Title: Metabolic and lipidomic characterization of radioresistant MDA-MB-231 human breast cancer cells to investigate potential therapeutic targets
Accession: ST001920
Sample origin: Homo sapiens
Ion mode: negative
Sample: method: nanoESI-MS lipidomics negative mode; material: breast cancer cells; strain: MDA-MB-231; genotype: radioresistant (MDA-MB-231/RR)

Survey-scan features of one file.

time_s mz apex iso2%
71 807.7 7.8e3 -
72 786.1 1.5e4 -
72 788.7 1.3e4 -
72 594.2 1.1e4 -
72 787.3 1.0e4 -
72 610.8 8.6e3 -
72 788.4 1.3e4 -
72 609.0 9.2e3 -
72 885.6 1.3e4 -
72 748.6 7.6e3 -
73 562.6 1.6e4 -
73 564.7 1.2e4 -
73 536.5 7.9e3 -
73 566.0 9.3e3 -
73 584.9 1.8e4 -
73 583.1 8.4e3 -
73 534.6 7.8e3 -
74 608.8 9.3e3 -
74 585.3 1.6e4 -
74 561.2 9.2e3 -
74 565.7 1.0e4 -
74 558.6 7.8e3 -
74 539.1 7.8e3 -
74 587.2 9.0e3 -
74 583.7 8.3e3 -
74 611.0 8.2e3 -
74 885.6 9.6e3 -
75 585.8 1.1e4 -
75 786.2 1.3e4 -
75 535.3 1.1e4 -
75 586.9 1.1e4 -
75 594.3 1.1e4 -
75 788.2 1.0e4 -
76 535.1 1.3e4 -
76 562.0 8.8e3 -
76 787.0 8.6e3 -
76 584.8 1.8e4 -
76 584.2 1.3e4 -
77 564.6 1.1e4 -
77 564.2 1.5e4 -
77 586.2 1.3e4 -
77 787.9 8.8e3 -
77 565.0 1.6e4 -
77 535.3 1.2e4 -
78 563.1 2.5e4 -
78 885.6 9.3e3 -
78 584.9 2.0e4 -
78 587.1 1.2e4 -
78 562.3 1.0e4 -
78 584.5 1.4e4 -
78 566.2 9.9e3 -
78 760.1 9.0e3 -
79 594.2 1.1e4 -
79 787.4 8.5e3 -
79 747.6 7.7e3 -
79 536.2 8.1e3 -
79 586.0 1.0e4 -
79 558.9 9.9e3 -
79 583.1 8.8e3 -
79 536.9 1.6e4 -
79 584.2 8.8e3 -
80 559.0 1.0e4 -
80 610.6 8.1e3 -
80 788.5 1.2e4 -
80 789.0 8.5e3 -
80 564.4 1.2e4 -
80 561.2 8.9e3 -
80 537.1 1.8e4 -
80 564.1 1.5e4 -
80 786.5 1.3e4 -
80 610.2 7.6e3 -
81 760.0 8.1e3 -
81 584.5 1.5e4 -
81 536.1 7.8e3 -
81 561.7 7.5e3 -
81 586.1 1.1e4 -
81 563.3 1.9e4 -
81 558.9 9.6e3 -
81 566.1 9.1e3 -
81 747.6 8.9e3 -
82 562.4 9.8e3 -
82 760.1 8.9e3 -
82 563.1 2.4e4 -
82 587.3 9.6e3 -
82 785.8 1.3e4 -
82 586.8 1.1e4 -
82 585.8 9.9e3 -
82 885.6 9.2e3 -
83 535.4 1.0e4 -
83 534.8 9.8e3 -
83 565.0 1.7e4 -
83 562.5 1.5e4 -
83 584.3 1.1e4 -
83 561.3 9.4e3 -
83 606.6 8.0e3 -
83 594.2 1.1e4 -
83 566.1 9.6e3 -
84 563.1 2.3e4 -
84 786.1 1.5e4 -
84 586.7 1.2e4 -
84 582.5 8.2e3 -
84 536.7 1.1e4 -
84 562.1 9.6e3 -
85 564.0 1.3e4 -
85 539.1 7.9e3 -
85 537.1 1.7e4 -
85 760.4 9.3e3 -
85 608.6 8.3e3 -
86 785.6 1.1e4 -
86 609.1 8.3e3 -
86 584.8 1.6e4 -
86 788.2 1.2e4 -
86 586.6 1.0e4 -
86 537.2 1.6e4 -
86 885.6 1.1e4 -
86 558.9 9.3e3 -
87 565.3 1.4e4 -
87 786.1 1.4e4 -
87 760.5 9.4e3 -
87 594.2 1.1e4 -
87 534.7 9.4e3 -
87 582.9 8.5e3 -
87 611.1 8.4e3 -
87 585.6 1.1e4 -
87 807.9 8.0e3 -
87 787.5 7.6e3 -
87 563.1 2.4e4 -
87 584.5 1.6e4 -
87 610.4 7.9e3 -
87 788.8 1.1e4 -
87 747.6 7.9e3 -
88 584.2 1.1e4 -
88 787.8 8.8e3 -
88 536.2 8.8e3 -
88 788.4 1.3e4 -
88 594.4 1.1e4 -
88 887.7 7.6e3 -
88 564.5 1.3e4 -
88 760.3 7.7e3 -
88 564.1 1.5e4 -
88 747.6 9.0e3 -
89 562.3 9.0e3 -
89 566.4 7.8e3 -
89 585.1 1.9e4 -
89 608.8 8.0e3 -
89 535.1 1.2e4 -
89 610.3 7.5e3 -
89 787.7 8.3e3 -
89 537.1 1.7e4 -
89 583.2 8.9e3 -
90 585.0 2.0e4 -
90 564.1 1.3e4 -
90 785.8 1.2e4 -
90 787.5 8.8e3 -
90 610.0 7.7e3 -
90 885.6 9.2e3 -
91 785.6 1.2e4 -
91 587.1 1.1e4 -
91 594.3 1.0e4 -
91 562.1 9.8e3 -
91 760.0 7.7e3 -
91 586.6 7.6e3 -
91 565.1 1.8e4 -
91 560.9 9.2e3 -
91 788.7 1.0e4 -
91 584.0 9.7e3 -
91 786.8 8.8e3 -
91 609.0 8.3e3 -
91 536.1 7.7e3 -
92 788.3 1.3e4 -
92 539.1 7.5e3 -
92 565.3 1.4e4 -
92 596.2 7.5e3 -
92 587.3 8.8e3 -
93 786.9 1.1e4 -
93 582.9 1.0e4 -
93 585.7 8.7e3 -
93 564.6 1.1e4 -
93 559.0 8.2e3 -
93 585.3 1.5e4 -
93 788.1 1.0e4 -
93 594.2 1.1e4 -
94 611.1 7.8e3 -
94 564.8 1.2e4 -
94 608.3 8.3e3 -
94 584.6 1.5e4 -
94 535.1 1.2e4 -
94 760.3 9.3e3 -
94 536.4 8.5e3 -
94 787.7 8.3e3 -
95 885.7 9.9e3 -
95 808.0 7.6e3 -
95 537.1 1.5e4 -
95 565.3 1.4e4 -
95 588.0 7.8e3 -
96 586.3 9.9e3 -
96 587.1 1.1e4 -
96 566.2 9.8e3 -
96 564.1 1.5e4 -
96 563.1 2.3e4 -
